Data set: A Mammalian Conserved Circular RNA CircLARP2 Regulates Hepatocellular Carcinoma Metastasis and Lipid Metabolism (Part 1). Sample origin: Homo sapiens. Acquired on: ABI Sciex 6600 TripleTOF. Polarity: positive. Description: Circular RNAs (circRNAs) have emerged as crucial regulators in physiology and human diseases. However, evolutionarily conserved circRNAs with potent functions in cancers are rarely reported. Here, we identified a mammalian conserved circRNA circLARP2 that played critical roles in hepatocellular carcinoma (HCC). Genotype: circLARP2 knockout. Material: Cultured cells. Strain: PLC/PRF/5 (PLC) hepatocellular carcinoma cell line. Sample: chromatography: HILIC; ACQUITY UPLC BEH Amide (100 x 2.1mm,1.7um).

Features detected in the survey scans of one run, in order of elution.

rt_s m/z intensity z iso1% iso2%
13 307.094 2.9e3 1 24 -
17 217.106 2.5e3 - - -
20 668.071 3.0e3 1 46 -
21 491.288 1.7e4 1 27 5
21 513.272 2.7e3 1 32 -
21 694.132 2.5e3 - - -
21 435.227 2.2e3 1 31 -
23 232.985 2.9e3 - - -
23 353.046 2.6e3 1 22 -
24 355.063 1.4e4 - - -
24 369.347 4.3e3 1 34 -
24 311.125 2.6e3 - - -
24 419.234 1.6e4 1 26 -
24 363.171 9.5e3 1 20 -
24 497.278 3.9e3 1 30 -
24 520.352 3.7e3 - - -
25 319.285 3.4e3 - - -
26 363.309 4.4e3 - - -
26 380.334 2.3e3 - - -
27 751.545 1.8e4 - - -
27 758.220 1.7e4 1 76 63
27 686.436 1.4e4 1 39 -
27 203.141 1.3e4 - - -
27 455.371 1.2e4 - - -
27 1194.811 7.7e3 1 61 30
27 281.050 7.0e3 - - -
27 437.360 6.0e3 - - -
27 662.384 5.9e3 - - -
27 701.406 5.7e3 1 42 -
27 624.412 4.4e3 - - -
27 439.201 3.6e3 - - -
27 675.344 3.5e3 1 50 -
27 619.286 2.8e3 - - -
27 796.607 2.5e3 - - -
28 427.337 1.7e4 - - -
28 442.351 1.2e4 - - -
28 538.161 1.1e4 1 57 -
28 806.507 1.1e4 1 64 -
28 259.167 1.1e4 1 18 -
28 261.147 8.9e3 - - -
